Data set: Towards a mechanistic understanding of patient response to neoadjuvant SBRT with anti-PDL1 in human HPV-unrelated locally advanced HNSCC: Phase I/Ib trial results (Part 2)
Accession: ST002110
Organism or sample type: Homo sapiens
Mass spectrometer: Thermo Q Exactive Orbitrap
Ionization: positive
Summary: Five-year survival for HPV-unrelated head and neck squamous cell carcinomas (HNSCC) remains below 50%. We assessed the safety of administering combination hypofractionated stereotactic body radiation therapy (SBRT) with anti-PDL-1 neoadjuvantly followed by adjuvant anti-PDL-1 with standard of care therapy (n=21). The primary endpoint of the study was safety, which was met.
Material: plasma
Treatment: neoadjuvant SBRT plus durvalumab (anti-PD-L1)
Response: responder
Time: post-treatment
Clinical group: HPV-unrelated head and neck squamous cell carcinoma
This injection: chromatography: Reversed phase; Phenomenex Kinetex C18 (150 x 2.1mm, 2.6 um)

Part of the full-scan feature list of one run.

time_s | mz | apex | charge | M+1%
39 | 368.871 | 1.2e6 | - | -
39 | 436.858 | 9.8e5 | - | -
39 | 286.907 | 8.9e5 | - | -
39 | 327.015 | 6.0e5 | - | -
39 | 104.107 | 2.5e7 | 1 | 5
39 | 219.026 | 5.9e6 | 1 | 5
39 | 191.040 | 5.2e6 | 1 | 6
39 | 206.894 | 4.6e6 | - | -
39 | 342.868 | 3.1e6 | - | -
39 | 208.891 | 2.9e6 | - | -
39 | 134.019 | 2.6e6 | - | -
39 | 96.922 | 2.4e6 | - | -
39 | 148.935 | 2.3e6 | - | -
39 | 274.881 | 2.2e6 | - | -
39 | 344.865 | 2.0e6 | - | -
39 | 412.852 | 1.9e6 | - | -
39 | 402.824 | 1.4e6 | - | -
39 | 276.878 | 1.4e6 | - | -
39 | 400.827 | 1.3e6 | - | -
39 | 468.814 | 1.3e6 | - | -
39 | 269.993 | 1.1e6 | - | -
39 | 536.801 | 8.6e5 | - | -
39 | 135.003 | 8.5e5 | - | -
39 | 334.837 | 8.2e5 | - | -
39 | 538.798 | 8.1e5 | - | -
39 | 222.868 | 7.3e5 | - | -
39 | 150.932 | 6.1e5 | - | -
39 | 98.919 | 6.0e5 | - | -
39 | 150.014 | 4.9e5 | - | -
40 | 140.068 | 2.5e7 | - | -
40 | 184.094 | 1.7e7 | - | -
40 | 80.948 | 1.7e7 | - | -
40 | 90.055 | 1.2e7 | 1 | 3
40 | 82.945 | 6.2e6 | - | -
40 | 225.034 | 5.2e6 | - | -
40 | 156.042 | 3.7e6 | - | -
40 | 169.058 | 2.8e6 | 1 | 7
40 | 271.040 | 1.5e6 | - | -
40 | 164.029 | 1.4e6 | - | -
40 | 264.852 | 1.3e6 | - | -
40 | 266.849 | 1.3e6 | - | -
40 | 169.986 | 1.0e6 | - | -
40 | 104.992 | 8.1e5 | - | -
40 | 148.004 | 5.7e5 | - | -
40 | 165.013 | 5.1e5 | - | -
40 | 248.998 | 5.0e5 | - | -
40 | 162.112 | 8.0e7 | 1 | 7
40 | 203.052 | 7.9e7 | 1 | 7
40 | 114.066 | 1.9e7 | 1 | 4
40 | 383.115 | 8.2e6 | - | -
40 | 76.076 | 4.2e6 | - | -
40 | 164.930 | 3.6e6 | - | -
40 | 129.066 | 3.3e6 | - | -
40 | 256.820 | 3.1e6 | - | -
40 | 261.011 | 2.9e6 | - | -
40 | 318.969 | 2.9e6 | - | -
40 | 244.079 | 2.8e6 | 1 | 9
40 | 138.906 | 2.5e6 | - | -
40 | 196.865 | 2.5e6 | - | -
40 | 142.948 | 2.4e6 | - | -
40 | 254.823 | 2.4e6 | - | -
40 | 198.862 | 2.3e6 | - | -
40 | 120.065 | 2.1e6 | - | -
40 | 320.966 | 1.8e6 | - | -
40 | 140.903 | 1.7e6 | - | -
40 | 376.928 | 1.5e6 | - | -
40 | 378.925 | 1.4e6 | - | -
40 | 94.065 | 8.6e5 | - | -
40 | 263.007 | 8.3e5 | - | -
40 | 148.060 | 7.7e5 | - | -
40 | 222.888 | 7.0e5 | - | -
40 | 176.103 | 6.0e5 | - | -
40 | 198.085 | 5.7e5 | - | -
40 | 118.086 | 7.1e7 | 1 | 6
40 | 132.077 | 3.1e7 | 1 | 4
40 | 74.060 | 6.7e6 | - | -
40 | 138.055 | 4.1e6 | - | -
40 | 146.081 | 2.6e6 | - | -
40 | 74.096 | 2.2e6 | - | -
40 | 146.117 | 2.2e6 | - | -
40 | 198.097 | 9.7e5 | - | -
40 | 126.895 | 8.4e5 | - | -
40 | 122.027 | 7.0e5 | - | -
41 | 116.070 | 1.1e8 | 1 | 6
41 | 236.998 | 5.9e7 | - | -
41 | 147.076 | 6.3e6 | 1 | 4
41 | 70.065 | 5.6e6 | 1 | 4
41 | 130.050 | 3.5e6 | - | -
41 | 277.089 | 2.0e6 | - | -
41 | 121.072 | 1.6e6 | - | -
41 | 102.066 | 9.2e5 | - | -
41 | 83.021 | 8.8e5 | - | -
41 | 84.044 | 4.8e5 | - | -
41 | 215.016 | 7.3e8 | 1 | 7
41 | 86.096 | 3.1e8 | 1 | 6
41 | 407.042 | 3.8e7 | 1 | 14
41 | 230.990 | 1.3e7 | 1 | 6
41 | 160.133 | 3.3e6 | - | -
41 | 159.028 | 2.2e6 | - | -
41 | 621.051 | 1.7e6 | - | -
41 | 102.128 | 1.5e6 | - | -
41 | 259.078 | 1.4e6 | - | -
41 | 431.029 | 1.1e6 | - | -
41 | 144.102 | 8.3e5 | - | -
41 | 158.117 | 7.5e5 | - | -
41 | 333.115 | 7.1e5 | - | -
41 | 148.097 | 6.7e5 | - | -
41 | 495.167 | 6.2e5 | - | -
41 | 119.016 | 5.7e5 | - | -
41 | 229.118 | 4.7e5 | - | -
41 | 210.061 | 5.0e7 | 1 | 6
41 | 699.865 | 4.7e7 | 1 | 18
41 | 132.102 | 4.0e7 | 1 | 5
41 | 204.123 | 1.8e7 | 1 | 9
41 | 137.046 | 1.7e7 | 1 | 5
41 | 182.081 | 1.6e7 | 1 | 8
41 | 129.018 | 1.4e7 | 1 | 5
41 | 72.081 | 1.3e7 | 1 | 4
41 | 193.034 | 1.1e7 | 1 | 7
41 | 147.029 | 1.1e7 | 1 | 5
41 | 166.086 | 8.2e6 | 1 | 11
41 | 175.024 | 8.1e6 | 1 | 6
41 | 144.982 | 7.4e6 | 1 | 3
41 | 729.839 | 6.6e6 | - | -
41 | 139.002 | 5.3e6 | - | -
41 | 795.850 | 4.3e6 | 1 | 24
41 | 136.076 | 4.2e6 | - | -
41 | 120.081 | 4.2e6 | 1 | 9
41 | 256.042 | 3.7e6 | 1 | 7
41 | 150.058 | 3.5e6 | - | -
41 | 165.055 | 3.4e6 | - | -
41 | 366.111 | 2.5e6 | - | -
41 | 157.013 | 2.3e6 | - | -
41 | 850.767 | 2.0e6 | - | -
41 | 384.122 | 1.9e6 | - | -
41 | 169.035 | 1.9e6 | - | -
41 | 441.978 | 1.8e6 | - | -
41 | 130.086 | 1.8e6 | - | -
41 | 440.980 | 1.2e6 | - | -
41 | 229.155 | 1.2e6 | - | -
41 | 205.097 | 1.1e6 | - | -
41 | 123.044 | 1.1e6 | - | -
41 | 349.085 | 1.0e6 | - | -
41 | 218.138 | 1.0e6 | - | -
41 | 293.097 | 9.9e5 | - | -
41 | 87.093 | 9.7e5 | - | -
41 | 133.032 | 7.6e5 | - | -
41 | 437.972 | 7.3e5 | 1 | 47
41 | 409.019 | 7.0e5 | - | -
41 | 290.978 | 6.6e5 | - | -
41 | 119.049 | 5.9e5 | - | -
41 | 201.076 | 5.6e5 | - | -
41 | 186.113 | 5.3e5 | - | -
41 | 192.068 | 5.1e5 | - | -
41 | 178.134 | 4.8e5 | - | -
42 | 636.758 | 6.0e7 | 1 | 12
42 | 828.785 | 2.7e7 | 1 | 18
42 | 731.855 | 1.0e7 | 1 | 21
42 | 745.871 | 8.6e6 | 1 | 20
42 | 652.732 | 3.4e6 | 1 | 14
42 | 674.808 | 2.3e6 | 1 | 15
42 | 779.855 | 1.9e6 | 1 | 23
42 | 98.984 | 1.9e6 | - | -
42 | 760.845 | 1.7e6 | - | -
42 | 703.824 | 1.6e6 | - | -
42 | 188.070 | 1.5e6 | - | -
42 | 750.814 | 1.3e6 | 1 | 19
42 | 763.827 | 1.1e6 | - | -
42 | 806.803 | 8.6e5 | 1 | 24
42 | 76.039 | 6.1e5 | - | -
42 | 689.807 | 5.2e5 | - | -
42 | 818.865 | 4.7e5 | - | -
42 | 170.096 | 8.3e5 | 1 | 18
42 | 712.752 | 8.1e5 | - | -
42 | 631.802 | 2.1e8 | - | -
43 | 219.040 | 4.8e5 | - | -
43 | 614.776 | 7.2e7 | 1 | 12
43 | 360.967 | 6.4e7 | 1 | 12
43 | 272.951 | 5.5e5 | 1 | 9
43 | 646.802 | 3.1e7 | 1 | 13
43 | 674.833 | 6.7e6 | 1 | 16
43 | 318.957 | 3.1e6 | 1 | 10
43 | 655.802 | 7.8e5 | 1 | 17
44 | 83.060 | 1.9e7 | 1 | 5
44 | 84.081 | 1.5e7 | 1 | 6
44 | 233.055 | 1.1e7 | 1 | 11
44 | 192.053 | 1.6e6 | 1 | 9
44 | 148.039 | 5.2e5 | 1 | 10
45 | 632.806 | 2.5e7 | 1 | 12
46 | 74.060 | 6.0e6 | 1 | 3
47 | 137.046 | 1.5e6 | - | -
48 | 828.785 | 3.5e6 | 1 | 20
48 | 88.076 | 8.6e5 | - | -
48 | 236.998 | 1.2e6 | 1 | 9
49 | 182.029 | 6.1e5 | - | -
51 | 204.123 | 5.6e5 | - | -
52 | 210.061 | 6.0e7 | 1 | 7
52 | 215.016 | 3.0e7 | 1 | 7
52 | 193.034 | 1.3e7 | 1 | 6
52 | 175.024 | 7.8e6 | 1 | 6
